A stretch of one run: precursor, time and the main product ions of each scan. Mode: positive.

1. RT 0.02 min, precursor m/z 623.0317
331.945[89]
393.963[170]
415.965[77]
455.982[134]
475.990[165]
477.986[292]
540.004[793]
541.005[83]
558.015[229]
623.031[1000]

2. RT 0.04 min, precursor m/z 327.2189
93.036[75]
107.053[85]
123.089[121]
133.074[124]
145.076[67]
159.092[76]
171.090[67]
309.207[92]
325.207[115]
327.218[1000]

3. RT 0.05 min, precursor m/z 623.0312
393.962[150]
413.972[83]
415.964[105]
455.983[144]
475.989[175]
477.985[294]
540.004[755]
541.007[83]
558.014[270]
623.032[1000]

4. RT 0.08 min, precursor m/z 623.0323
393.963[190]
413.970[146]
415.965[115]
455.983[199]
475.990[182]
477.985[329]
540.004[831]
541.007[93]
558.013[255]
623.032[1000]

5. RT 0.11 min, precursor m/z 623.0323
393.964[197]
413.970[86]
415.968[94]
455.984[138]
475.990[163]
477.985[249]
540.004[776]
541.006[91]
558.014[282]
623.032[1000]

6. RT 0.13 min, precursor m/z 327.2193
81.032[62]
93.038[73]
105.040[62]
123.089[115]
135.093[95]
145.075[71]
204.868[76]
309.206[130]
325.205[87]
327.219[1000]

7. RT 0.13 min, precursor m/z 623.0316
393.963[152]
413.970[97]
415.967[104]
455.981[160]
475.989[174]
477.985[303]
540.004[807]
541.005[84]
558.014[226]
623.030[1000]

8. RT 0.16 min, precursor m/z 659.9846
325.204[130]
327.218[608]
328.224[189]
339.183[266]
341.199[1000]
342.202[258]
343.212[369]
355.179[439]
356.180[183]
357.192[184]

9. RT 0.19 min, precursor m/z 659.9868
325.205[98]
327.219[476]
339.183[319]
340.188[104]
341.199[1000]
341.235[128]
342.203[225]
343.216[463]
355.178[316]
357.196[202]

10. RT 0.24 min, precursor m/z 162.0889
60.992[10]
84.995[14]
101.030[9]
102.060[156]
103.008[32]
103.064[12]
115.031[8]
130.060[26]
160.072[18]
162.089[1000]

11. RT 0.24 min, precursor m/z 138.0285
65.001[38]
77.998[136]
79.006[58]
92.016[396]
93.024[166]
94.032[521]
95.036[38]
96.012[79]
110.030[144]
138.029[1000]

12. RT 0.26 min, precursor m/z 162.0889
58.027[11]
60.042[10]
60.990[11]
84.992[11]
102.060[155]
103.008[23]
103.063[16]
115.033[10]
130.060[12]
162.089[1000]

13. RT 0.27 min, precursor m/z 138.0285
65.001[52]
77.998[146]
79.006[69]
92.017[372]
93.024[188]
94.032[520]
95.036[41]
96.012[80]
110.030[150]
138.029[1000]

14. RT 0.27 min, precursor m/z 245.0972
137.044[377]
150.054[211]
151.061[103]
184.062[289]
185.070[75]
186.079[1000]
187.082[87]
209.074[107]
230.072[306]
245.097[473]

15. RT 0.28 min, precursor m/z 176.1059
82.031[90]
83.038[199]
84.995[177]
98.064[375]
114.062[374]
126.027[94]
128.078[168]
142.060[113]
174.090[1000]
176.105[339]

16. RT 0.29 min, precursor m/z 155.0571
68.012[38]
95.028[189]
96.014[11]
96.031[12]
109.046[1000]
110.053[665]
111.059[61]
137.044[112]
138.047[13]
155.057[416]

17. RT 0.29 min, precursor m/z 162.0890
74.025[10]
101.027[13]
102.060[164]
103.008[13]
116.079[19]
118.039[13]
130.059[23]
135.004[10]
160.075[19]
162.089[1000]

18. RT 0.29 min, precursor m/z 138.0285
65.002[55]
77.998[146]
79.006[56]
92.017[477]
93.024[118]
94.033[510]
95.035[52]
96.012[103]
110.029[149]
138.028[1000]

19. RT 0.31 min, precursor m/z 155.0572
68.012[45]
95.028[174]
96.031[14]
109.046[1000]
110.053[595]
111.059[76]
137.044[74]
155.057[410]

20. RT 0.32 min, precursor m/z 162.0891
84.992[47]
102.059[115]
115.026[198]
116.029[46]
117.039[214]
143.048[223]
144.055[818]
145.039[44]
145.060[92]
162.089[1000]

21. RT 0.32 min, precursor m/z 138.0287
77.997[97]
79.005[97]
92.017[461]
93.023[215]
94.032[604]
95.036[60]
96.012[61]
110.029[156]
136.013[77]
138.029[1000]

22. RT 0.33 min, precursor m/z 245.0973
137.045[295]
150.054[213]
155.057[95]
163.061[116]
184.063[392]
186.079[1000]
209.072[136]
214.162[139]
230.071[290]
245.097[531]

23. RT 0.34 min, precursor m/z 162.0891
102.059[223]
115.027[77]
116.079[49]
117.043[48]
144.056[170]
155.037[57]
160.075[48]
162.089[1000]

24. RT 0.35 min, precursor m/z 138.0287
65.005[29]
77.999[167]
79.006[74]
80.016[36]
92.017[316]
93.024[248]
94.033[380]
96.013[47]
110.029[148]
138.029[1000]

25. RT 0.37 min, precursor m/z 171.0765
80.959[109]
90.871[144]
98.972[114]
114.065[62]
118.037[74]
121.991[60]
126.969[93]
128.079[70]
143.047[181]
144.054[1000]

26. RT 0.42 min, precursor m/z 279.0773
92.016[297]
108.014[630]
122.043[89]
124.059[1000]
125.062[50]
155.987[490]
186.012[397]
204.024[531]
213.095[210]
279.078[114]

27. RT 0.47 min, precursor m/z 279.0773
92.016[361]
108.014[718]
122.043[88]
124.058[1000]
125.061[68]
155.987[439]
186.012[328]
204.025[525]
213.095[191]
279.076[103]

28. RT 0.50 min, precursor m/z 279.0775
92.016[290]
105.040[79]
108.014[465]
122.042[100]
124.059[1000]
155.987[324]
186.012[339]
204.023[262]
213.096[147]
279.078[77]

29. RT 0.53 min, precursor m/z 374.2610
105.038[95]
107.055[105]
119.057[98]
143.057[110]
156.069[103]
157.077[96]
187.092[110]
213.111[115]
356.252[101]
374.261[1000]

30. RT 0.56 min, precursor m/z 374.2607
58.029[108]
121.073[159]
133.074[157]
135.053[112]
173.073[107]
201.105[108]
203.086[117]
311.192[119]
356.250[143]
374.263[1000]

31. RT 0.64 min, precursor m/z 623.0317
331.944[104]
393.963[201]
413.969[93]
415.966[119]
455.981[150]
475.989[178]
477.985[303]
540.004[825]
558.016[264]
623.033[1000]

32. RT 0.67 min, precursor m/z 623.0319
331.944[118]
393.963[193]
413.970[132]
415.966[126]
455.982[185]
475.990[234]
477.985[349]
540.004[945]
558.014[277]
623.032[1000]

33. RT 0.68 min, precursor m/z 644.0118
325.201[169]
326.204[68]
327.219[1000]
328.221[306]
329.221[37]
339.183[63]
340.191[40]
341.197[96]
343.208[33]
644.020[62]

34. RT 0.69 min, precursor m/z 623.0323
331.943[116]
393.963[158]
413.970[98]
455.983[166]
475.990[161]
477.985[329]
540.005[890]
541.007[110]
558.014[240]
623.032[1000]

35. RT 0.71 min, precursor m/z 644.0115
309.205[35]
325.202[102]
326.212[34]
327.219[1000]
328.223[251]
339.182[80]
340.191[26]
341.200[134]
342.204[42]
343.212[42]

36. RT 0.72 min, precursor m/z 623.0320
331.943[110]
393.964[189]
413.971[135]
415.966[109]
455.982[173]
475.991[204]
477.985[302]
540.005[898]
558.016[256]
623.031[1000]

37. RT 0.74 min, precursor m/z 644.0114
309.206[26]
325.200[149]
326.203[48]
327.218[1000]
328.224[253]
339.180[79]
340.185[29]
341.199[109]
342.206[38]
644.012[40]

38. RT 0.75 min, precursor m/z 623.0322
331.944[98]
393.964[230]
413.970[118]
415.967[115]
455.982[176]
475.989[226]
477.985[321]
540.005[878]
558.015[289]
623.032[1000]

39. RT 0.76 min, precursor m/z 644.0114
309.213[22]
325.204[159]
327.219[1000]
328.222[210]
329.122[36]
329.226[27]
339.181[109]
341.198[107]
343.215[22]
644.017[33]

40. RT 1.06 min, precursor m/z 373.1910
96.964[65]
105.039[134]
135.054[66]
145.078[109]
147.058[68]
159.054[69]
177.068[68]
229.911[76]
371.177[556]
373.190[1000]

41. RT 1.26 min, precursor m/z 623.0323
393.963[199]
413.971[127]
415.965[108]
455.983[181]
475.991[246]
477.986[364]
540.004[838]
541.006[96]
558.013[268]
623.032[1000]

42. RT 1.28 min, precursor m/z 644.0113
325.204[139]
326.205[22]
327.218[1000]
328.222[168]
329.128[18]
329.227[42]
339.182[70]
341.197[117]
343.215[25]
644.006[64]

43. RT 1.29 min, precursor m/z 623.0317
331.944[106]
393.963[196]
413.972[136]
415.967[125]
455.983[180]
475.989[222]
477.986[341]
540.004[853]
558.016[260]
623.031[1000]

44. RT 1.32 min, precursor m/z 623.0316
393.962[231]
413.970[122]
415.965[120]
455.983[191]
475.989[201]
477.986[359]
540.004[887]
541.009[92]
558.016[325]
623.030[1000]

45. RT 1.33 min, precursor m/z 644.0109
291.140[51]
309.208[33]
325.203[110]
327.219[1000]
328.223[300]
329.224[38]
339.184[89]
341.200[111]
343.214[63]
644.011[62]

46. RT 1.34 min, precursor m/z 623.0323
393.964[190]
413.971[105]
415.966[120]
455.982[192]
475.989[186]
477.986[349]
540.005[900]
541.006[105]
558.016[309]
623.032[1000]

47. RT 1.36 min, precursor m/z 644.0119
291.143[24]
325.203[132]
326.205[26]
327.218[1000]
328.223[236]
339.179[51]
341.199[96]
343.211[27]
357.199[23]
644.017[67]

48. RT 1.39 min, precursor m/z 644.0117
325.204[86]
326.209[41]
327.219[1000]
328.223[199]
329.225[42]
339.180[82]
341.199[131]
342.206[32]
355.180[34]
644.007[52]

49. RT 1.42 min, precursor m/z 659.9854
325.204[246]
327.218[1000]
339.181[182]
341.198[684]
343.210[218]
345.223[169]
355.178[697]
356.182[173]
357.194[174]
361.229[214]

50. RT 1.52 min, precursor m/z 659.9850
325.203[107]
327.219[1000]
328.221[211]
339.181[65]
340.184[37]
341.197[225]
342.205[56]
355.178[130]
356.183[34]
357.193[57]

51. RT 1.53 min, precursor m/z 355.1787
119.056[84]
158.082[69]
159.095[72]
171.068[50]
182.087[50]
183.100[61]
207.002[48]
264.927[50]
312.899[63]
355.179[1000]

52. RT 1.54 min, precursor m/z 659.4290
325.205[157]
326.210[48]
327.219[1000]
328.221[227]
329.230[41]
339.186[57]
341.197[144]
343.216[46]
355.181[132]
357.193[65]

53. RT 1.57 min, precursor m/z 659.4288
325.203[182]
327.218[1000]
328.223[259]
329.123[29]
329.226[34]
339.183[51]
341.198[79]
342.199[37]
355.178[92]
357.193[51]

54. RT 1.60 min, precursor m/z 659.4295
325.203[186]
327.219[1000]
328.223[252]
329.127[53]
339.182[57]
341.199[181]
342.203[42]
343.214[52]
355.179[132]
357.196[186]

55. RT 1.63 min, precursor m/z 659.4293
325.202[166]
327.219[875]
328.222[154]
339.182[119]
341.197[237]
343.218[116]
355.180[152]
357.194[1000]
358.197[123]
359.204[75]

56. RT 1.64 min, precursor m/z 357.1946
133.073[46]
157.077[54]
191.083[38]
197.119[35]
208.120[35]
214.861[36]
221.114[41]
337.171[36]
355.179[183]
357.193[1000]

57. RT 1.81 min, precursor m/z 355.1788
79.019[50]
95.051[70]
117.042[63]
131.058[43]
147.093[75]
237.090[36]
246.300[36]
255.071[35]
329.198[41]
355.178[1000]

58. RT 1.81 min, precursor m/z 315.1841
105.039[938]
107.056[651]
119.057[701]
133.074[1000]
143.059[730]
145.075[934]
157.076[871]
161.072[662]
169.080[479]
197.110[482]

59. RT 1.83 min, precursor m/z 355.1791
81.035[172]
145.074[71]
206.908[52]
224.127[62]
249.072[58]
288.914[55]
337.166[80]
355.179[1000]

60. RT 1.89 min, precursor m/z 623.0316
331.941[101]
393.963[174]
413.970[141]
415.968[114]
455.983[128]
475.990[149]
477.985[301]
540.004[836]
558.016[277]
623.032[1000]

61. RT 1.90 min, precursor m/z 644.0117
325.202[131]
326.211[48]
327.220[1000]
328.223[258]
329.227[53]
339.185[74]
341.196[68]
342.204[30]
343.214[50]
644.009[58]

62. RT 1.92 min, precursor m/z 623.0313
331.944[94]
393.963[184]
413.970[108]
415.966[125]
455.982[183]
475.991[195]
477.985[321]
540.003[786]
558.014[246]
623.031[1000]

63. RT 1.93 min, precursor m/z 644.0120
309.205[28]
325.205[110]
326.204[33]
327.219[1000]
328.224[267]
329.226[32]
339.183[76]
340.189[27]
341.199[140]
644.011[80]

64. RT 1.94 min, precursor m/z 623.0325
331.943[111]
393.964[201]
413.972[147]
415.966[144]
455.984[172]
475.990[218]
477.985[331]
540.003[968]
558.015[293]
623.031[1000]

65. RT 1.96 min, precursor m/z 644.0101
325.204[167]
326.211[45]
327.219[1000]
328.222[263]
329.230[44]
339.182[107]
340.188[36]
341.198[195]
343.215[32]
644.006[63]

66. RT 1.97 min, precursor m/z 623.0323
393.964[205]
413.968[111]
415.967[104]
455.981[154]
475.989[194]
477.986[334]
540.004[877]
541.006[92]
558.014[277]
623.031[1000]

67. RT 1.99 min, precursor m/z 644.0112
309.208[35]
325.204[110]
327.219[1000]
328.223[197]
329.231[39]
339.184[76]
340.186[32]
341.197[97]
342.200[38]
644.011[43]

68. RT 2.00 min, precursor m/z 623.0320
331.944[112]
393.962[186]
413.972[122]
415.966[113]
455.985[179]
475.990[202]
477.986[352]
540.004[902]
558.014[320]
623.031[1000]

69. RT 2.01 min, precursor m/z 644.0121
309.206[26]
325.206[109]
327.219[1000]
328.220[208]
337.178[18]
339.184[67]
340.188[23]
341.200[81]
342.201[29]
644.009[45]

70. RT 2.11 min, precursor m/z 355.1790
105.039[123]
133.072[133]
145.076[150]
151.084[97]
158.948[91]
159.092[85]
192.894[84]
213.113[85]
353.172[117]
355.178[1000]

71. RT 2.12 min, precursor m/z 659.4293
325.204[247]
327.218[1000]
328.223[292]
339.186[120]
341.198[304]
342.199[57]
343.214[149]
355.178[202]
357.196[330]
358.194[77]

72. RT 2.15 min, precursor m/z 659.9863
327.219[1000]
328.222[230]
340.183[121]
341.198[445]
342.201[111]
343.213[281]
355.179[261]
356.180[130]
357.193[626]
358.197[147]

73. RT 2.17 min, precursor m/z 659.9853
325.203[267]
327.218[1000]
328.222[353]
339.183[195]
341.199[794]
342.201[157]
343.213[491]
355.179[406]
357.193[425]
358.203[210]

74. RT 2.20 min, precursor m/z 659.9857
325.204[141]
327.219[1000]
328.221[132]
339.179[186]
341.199[883]
342.200[264]
343.214[313]
355.176[413]
356.184[151]
357.194[610]

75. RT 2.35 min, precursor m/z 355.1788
119.060[70]
121.036[61]
121.075[104]
133.073[57]
173.111[88]
177.066[61]
186.899[53]
337.163[54]
353.156[90]
355.180[1000]

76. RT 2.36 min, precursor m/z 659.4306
309.208[44]
325.201[129]
327.219[1000]
328.223[193]
341.197[188]
343.215[55]
355.178[306]
356.185[68]
357.195[67]
359.208[44]

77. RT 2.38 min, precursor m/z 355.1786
108.058[38]
147.016[34]
147.093[50]
171.095[37]
188.893[35]
209.028[37]
276.874[40]
288.914[34]
353.163[36]
355.178[1000]

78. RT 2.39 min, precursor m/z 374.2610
93.038[146]
105.040[125]
121.072[137]
133.076[130]
145.076[201]
173.071[114]
177.069[129]
185.111[130]
372.174[116]
374.262[1000]

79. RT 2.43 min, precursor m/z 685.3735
257.103[26]
327.216[25]
339.182[78]
341.197[44]
353.162[19]
355.178[40]
369.160[246]
370.161[59]
371.173[73]
685.371[1000]

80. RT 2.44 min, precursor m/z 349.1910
93.037[575]
105.039[475]
107.054[659]
119.055[583]
131.059[719]
135.054[1000]
147.056[406]
149.072[551]
157.077[385]
161.073[520]

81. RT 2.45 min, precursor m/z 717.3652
339.147[102]
353.163[235]
354.170[87]
369.159[1000]
370.166[912]
371.173[894]
372.181[147]
373.190[130]
647.324[97]
717.364[98]

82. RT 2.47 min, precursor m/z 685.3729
337.172[28]
339.185[167]
340.186[29]
341.199[105]
354.178[21]
369.158[152]
370.161[41]
371.173[88]
373.189[36]
685.373[1000]

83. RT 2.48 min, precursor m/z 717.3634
187.052[74]
189.068[66]
325.129[107]
353.160[138]
369.159[1000]
370.165[608]
371.173[885]
372.175[171]
373.190[174]
717.361[78]

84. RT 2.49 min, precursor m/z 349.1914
131.058[550]
143.059[719]
145.075[731]
157.077[1000]
159.093[610]
169.078[747]
171.094[607]
183.096[534]
209.113[568]
211.129[634]

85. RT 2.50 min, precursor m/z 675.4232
325.132[20]
325.203[157]
326.208[41]
327.219[1000]
328.222[188]
329.226[26]
357.194[34]
360.208[26]
369.159[21]
371.175[40]

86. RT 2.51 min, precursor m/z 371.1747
187.052[20]
213.071[16]
325.130[1000]
326.134[130]
337.169[23]
339.146[156]
340.151[18]
353.164[18]
369.160[18]
371.174[101]

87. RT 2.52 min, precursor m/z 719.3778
187.053[58]
325.130[557]
326.134[116]
339.148[67]
353.163[58]
369.159[364]
370.164[153]
371.174[1000]
372.177[245]
373.188[95]

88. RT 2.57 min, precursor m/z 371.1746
130.973[41]
147.059[41]
247.915[52]
257.096[41]
325.130[1000]
326.134[102]
339.144[119]
353.162[50]
369.157[249]
371.175[289]

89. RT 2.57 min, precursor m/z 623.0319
331.942[88]
393.965[169]
413.971[107]
415.966[115]
455.981[154]
475.990[145]
477.984[308]
540.003[824]
558.016[271]
623.031[1000]

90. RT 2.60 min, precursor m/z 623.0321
393.963[211]
413.971[131]
415.966[131]
455.981[145]
475.990[201]
477.985[362]
540.004[853]
541.005[108]
558.015[261]
623.031[1000]

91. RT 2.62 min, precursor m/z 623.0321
331.943[113]
393.963[191]
413.972[135]
455.984[192]
475.990[191]
477.985[395]
540.004[912]
541.007[106]
558.015[267]
623.032[1000]

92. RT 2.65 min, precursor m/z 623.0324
393.964[135]
413.970[103]
415.965[107]
455.983[163]
475.992[183]
477.986[296]
540.004[819]
541.006[75]
558.016[236]
623.031[1000]

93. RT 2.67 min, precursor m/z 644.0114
309.212[29]
325.200[159]
327.219[1000]
328.224[272]
329.228[37]
339.181[65]
341.199[117]
343.208[29]
345.227[57]
644.019[39]

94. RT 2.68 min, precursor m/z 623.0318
393.963[211]
413.970[118]
415.966[128]
455.982[177]
475.988[183]
477.986[321]
540.004[887]
541.006[97]
558.014[247]
623.032[1000]

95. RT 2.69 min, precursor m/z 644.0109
325.201[135]
327.219[1000]
328.223[383]
329.223[45]
339.182[98]
340.184[36]
341.198[165]
343.214[65]
345.233[39]
644.010[53]

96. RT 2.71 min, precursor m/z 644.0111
309.209[41]
325.203[137]
326.207[60]
327.218[1000]
328.224[241]
329.229[46]
339.183[156]
341.199[132]
343.218[57]
644.009[63]

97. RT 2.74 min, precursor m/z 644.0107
325.204[171]
326.206[41]
327.219[1000]
328.220[196]
329.227[31]
339.182[213]
340.188[52]
341.200[109]
343.217[34]
644.011[98]

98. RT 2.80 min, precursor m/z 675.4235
325.205[196]
327.219[1000]
328.222[239]
329.227[83]
341.198[62]
343.213[48]
355.180[121]
356.183[58]
357.193[108]
371.179[63]

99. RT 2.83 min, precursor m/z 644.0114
325.204[120]
326.208[68]
327.219[1000]
328.221[272]
329.226[67]
340.186[65]
341.199[176]
343.211[50]
355.176[84]
644.013[89]

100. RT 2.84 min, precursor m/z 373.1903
93.036[67]
157.074[63]
177.069[68]
201.071[68]
313.131[134]
327.146[91]
339.155[79]
355.177[73]
371.175[214]
373.190[1000]

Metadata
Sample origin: Sarcophyton glaucum
Acquired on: maXis
Latitude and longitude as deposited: 7.31 N, 134.23 E
Method: C18 reverse phase, ESI positive, maXis
Strain: S. glaucum clade D
Material: soft coral crude extract
Extract: dichloromethane-methanol (1:1)
Setting: Siaies Tunnel
Study: Sarcophyton coral samples from Palau
MassIVE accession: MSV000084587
